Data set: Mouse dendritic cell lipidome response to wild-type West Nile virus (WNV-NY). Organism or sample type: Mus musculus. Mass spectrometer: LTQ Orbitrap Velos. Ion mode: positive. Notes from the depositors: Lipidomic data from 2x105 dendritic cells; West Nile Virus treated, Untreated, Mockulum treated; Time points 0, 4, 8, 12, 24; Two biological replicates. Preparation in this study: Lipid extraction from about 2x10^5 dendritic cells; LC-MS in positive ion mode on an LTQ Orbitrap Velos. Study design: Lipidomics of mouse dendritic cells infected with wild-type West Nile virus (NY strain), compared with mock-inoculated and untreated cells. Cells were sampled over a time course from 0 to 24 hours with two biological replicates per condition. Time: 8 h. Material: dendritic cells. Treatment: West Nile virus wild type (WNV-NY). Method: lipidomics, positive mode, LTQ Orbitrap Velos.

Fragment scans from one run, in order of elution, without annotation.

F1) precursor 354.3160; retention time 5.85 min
mz_values = { 330.9229, 293.7677, 287.2998, 285.0125, 241.9142, 183.0651, 163.1345, 103.0764, 101.1198 };
intensity_values = { 0.08, 0.03, 0.04, 0.67, 0.03, 0.03, 0.04, 1.00, 0.03 };

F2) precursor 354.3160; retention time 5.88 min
mz_values = { 345.6687, 339.0987, 337.1347, 336.2796, 309.1800, 284.9575, 266.9589, 241.1721, 175.0992, 103.0275 };
intensity_values = { 0.11, 0.08, 0.39, 0.51, 0.12, 0.07, 0.53, 0.05, 0.44, 1.00 };

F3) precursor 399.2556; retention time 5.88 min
mz_values = { 399.2523, 299.1644, 243.1001, 213.0541, 199.0749, 143.0120, 125.0936, 125.0011, 101.0971, 98.9853 };
intensity_values = { 0.05, 0.19, 0.06, 0.04, 1.00, 0.21, 0.03, 0.05, 0.13, 0.11 };

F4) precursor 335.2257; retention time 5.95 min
mz_values = { 319.0984, 318.0625, 317.2467, 289.3319, 279.2507, 261.1721, 223.0709, 205.0100, 195.1026, 149.0684 };
intensity_values = { 0.10, 0.13, 0.52, 0.16, 0.18, 0.09, 0.69, 1.00, 0.32, 0.71 };

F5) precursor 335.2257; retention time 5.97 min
mz_values = { 318.1423, 317.2399, 290.0956, 243.2290, 223.0605, 205.0909, 195.0538, 149.0176, 133.0296, 113.1225 };
intensity_values = { 0.14, 0.71, 0.14, 0.14, 0.59, 1.00, 0.38, 0.62, 0.14, 0.15 };

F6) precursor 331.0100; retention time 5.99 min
mz_values = { 313.1487, 275.0111, 254.9888, 252.9822, 231.0878, 227.0556, 181.0246, 177.0077, 174.9702, 108.1212 };
intensity_values = { 0.24, 0.79, 0.45, 1.00, 0.34, 0.08, 0.04, 0.10, 0.51, 0.08 };

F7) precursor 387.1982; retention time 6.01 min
mz_values = { 387.1973, 331.1340, 275.0709, 231.0805, 227.0495, 175.0172, 101.0609 };
intensity_values = { 0.14, 1.00, 0.08, 0.08, 0.01, 0.12, 0.02 };

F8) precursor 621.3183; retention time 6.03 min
mz_values = { 621.3163, 509.1906, 453.1280, 433.1588, 335.1805, 279.1171, 271.2085, 223.0542, 215.1453, 159.0821 };
intensity_values = { 1.00, 0.27, 0.11, 0.26, 0.14, 0.16, 0.19, 0.10, 0.08, 0.04 };

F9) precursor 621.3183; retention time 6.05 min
mz_values = { 603.4131, 566.0807, 565.2583, 509.2455, 453.1125, 433.1393, 335.1462, 279.1871, 271.2618, 241.2189 };
intensity_values = { 0.05, 0.04, 1.00, 0.45, 0.07, 0.14, 0.16, 0.06, 0.15, 0.11 };

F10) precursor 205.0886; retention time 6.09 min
mz_values = { 188.0276, 187.2187, 159.1156, 149.1439, 147.0706, 145.0482, 135.1227 };
intensity_values = { 0.29, 0.67, 0.37, 1.00, 0.13, 0.05, 0.34 };

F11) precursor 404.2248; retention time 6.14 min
mz_values = { 387.2301, 386.2077, 369.3340, 361.0808, 359.3025, 358.0310, 351.3546, 341.2346, 327.6662, 141.0280 };
intensity_values = { 0.64, 1.00, 0.30, 0.15, 0.15, 0.23, 0.27, 0.35, 0.19, 0.17 };

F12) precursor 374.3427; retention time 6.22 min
mz_values = { 358.1869, 357.3964, 356.2327, 352.2262, 342.2227, 329.2122, 319.1029, 311.1993, 255.3053, 233.1083 };
intensity_values = { 0.25, 0.42, 0.88, 0.32, 0.22, 0.74, 0.88, 1.00, 0.68, 0.21 };

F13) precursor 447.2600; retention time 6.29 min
mz_values = { 438.7420, 431.1422, 430.1696, 429.4236, 428.7103, 388.3540, 387.2570, 307.1910, 289.1956, 141.1230 };
intensity_values = { 0.15, 1.00, 0.20, 0.27, 0.24, 0.51, 0.24, 0.18, 0.25, 0.18 };

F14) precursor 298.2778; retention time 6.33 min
mz_values = { 281.9040, 281.2345, 280.2621, 263.2215, 245.2298, 211.1375, 197.1051, 185.1910, 179.1429, 125.0506 };
intensity_values = { 0.05, 1.00, 0.29, 0.41, 0.13, 0.03, 0.03, 0.03, 0.03, 0.02 };

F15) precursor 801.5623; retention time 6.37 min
mz_values = { 798.0527, 792.5452, 784.4540, 783.3334, 781.9408, 780.0334, 757.4122, 728.6094, 560.3153, 219.1382 };
intensity_values = { 0.06, 0.22, 0.33, 0.15, 0.08, 0.07, 0.14, 0.09, 0.10, 1.00 };

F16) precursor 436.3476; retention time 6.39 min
mz_values = { 427.8750, 419.2136, 418.1765, 391.2917, 390.1855, 377.0540, 352.3343, 351.1265, 325.1664, 324.0327 };
intensity_values = { 0.23, 0.10, 0.18, 1.00, 0.12, 0.07, 0.07, 0.07, 0.14, 0.07 };

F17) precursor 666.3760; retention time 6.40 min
mz_values = { 621.3160, 509.1901, 453.1266, 433.1591, 335.1810, 279.1169, 271.2060, 244.9959, 223.0535, 215.1468 };
intensity_values = { 1.00, 0.52, 0.25, 0.23, 0.08, 0.19, 0.08, 0.05, 0.18, 0.06 };

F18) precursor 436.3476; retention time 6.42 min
mz_values = { 427.5046, 419.3164, 418.2919, 406.7143, 391.3393, 390.7007, 377.0206, 376.1166, 324.9563, 322.9656 };
intensity_values = { 0.11, 0.25, 0.25, 0.09, 1.00, 0.15, 0.09, 0.08, 0.12, 0.12 };

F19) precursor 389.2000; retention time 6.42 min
mz_values = { 389.2020, 371.2349, 333.1393, 332.1373, 304.9007, 276.0759, 265.0023, 248.7255, 149.0250, 128.9541 };
intensity_values = { 0.36, 0.02, 1.00, 0.30, 0.05, 0.03, 0.02, 0.02, 0.03, 0.03 };

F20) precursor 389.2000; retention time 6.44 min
mz_values = { 372.1559, 371.2336, 353.2342, 347.7305, 344.3161, 333.2055, 332.1913, 331.1423, 326.2211, 268.2254 };
intensity_values = { 0.14, 0.16, 0.02, 0.02, 0.04, 1.00, 0.39, 0.05, 0.02, 0.02 };

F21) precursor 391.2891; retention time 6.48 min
mz_values = { 375.9269, 374.1944, 373.2459, 347.0610, 346.4141, 280.0612, 279.1638, 261.0028, 167.0841, 149.0043 };
intensity_values = { 0.04, 0.04, 0.20, 0.06, 0.04, 0.04, 1.00, 0.22, 0.16, 0.90 };

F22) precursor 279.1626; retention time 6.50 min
mz_values = { 270.7286, 262.2577, 261.1285, 247.1864, 243.2287, 223.1186, 205.0350, 180.9213, 167.0090, 149.0629 };
intensity_values = { 0.09, 0.17, 0.78, 0.10, 0.12, 0.07, 1.00, 0.08, 0.06, 0.72 };

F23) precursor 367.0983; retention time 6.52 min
mz_values = { 350.2719, 349.1539, 340.1458, 337.2007, 335.2556, 308.9416, 307.2687, 251.1335, 233.1642, 175.1653 };
intensity_values = { 0.04, 0.12, 0.35, 0.03, 0.02, 1.00, 0.02, 0.02, 0.02, 0.04 };

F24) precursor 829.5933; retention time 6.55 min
mz_values = { 813.6075, 812.6161, 811.8601, 807.6851, 785.5795, 744.8212, 742.2347, 669.2506, 464.4986, 219.1748 };
intensity_values = { 0.31, 0.20, 1.00, 0.33, 0.20, 0.16, 0.15, 0.24, 0.16, 0.74 };

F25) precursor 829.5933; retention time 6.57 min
mz_values = { 820.6226, 812.7172, 812.0391, 811.0283, 797.3845, 781.0260, 766.4255, 754.3922, 745.2998, 219.1400 };
intensity_values = { 0.27, 0.24, 0.32, 0.53, 0.20, 0.37, 0.17, 0.21, 0.16, 1.00 };

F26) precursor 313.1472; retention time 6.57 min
mz_values = { 300.9737, 285.9757, 284.9768, 271.1695, 255.8918, 231.2175, 202.9241, 117.1238, 111.0454, 101.0605 };
intensity_values = { 0.54, 0.46, 0.47, 1.00, 0.65, 0.50, 0.70, 0.33, 0.35, 0.37 };

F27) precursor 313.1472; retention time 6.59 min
mz_values = { 295.2119, 281.2094, 267.2830, 253.1635, 240.1432, 239.1044, 215.1118, 205.1567, 183.1244, 148.9707 };
intensity_values = { 1.00, 0.13, 0.24, 0.27, 0.12, 0.11, 0.16, 0.41, 0.19, 0.25 };

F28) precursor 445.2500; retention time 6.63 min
mz_values = { 429.1294, 428.2863, 427.1116, 417.2701, 409.0534, 400.2611, 387.2328, 341.0470, 337.3242, 284.1815 };
intensity_values = { 1.00, 0.10, 0.11, 0.02, 0.02, 0.02, 0.03, 0.03, 0.02, 0.03 };

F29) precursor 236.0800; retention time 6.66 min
mz_values = { 236.0839, 219.0495, 218.1586, 210.9219, 194.0251, 141.0031, 124.0885, 116.9629, 103.9930, 92.1232 };
intensity_values = { 1.00, 0.50, 0.07, 0.09, 0.15, 0.08, 0.09, 0.07, 0.07, 0.08 };

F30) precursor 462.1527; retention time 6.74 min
mz_values = { 453.2328, 446.1156, 445.2280, 444.2388, 433.1953, 418.9156, 402.3555, 390.3995, 376.9933, 281.0884 };
intensity_values = { 0.08, 0.07, 1.00, 0.64, 0.10, 0.15, 0.10, 0.06, 0.11, 0.06 };
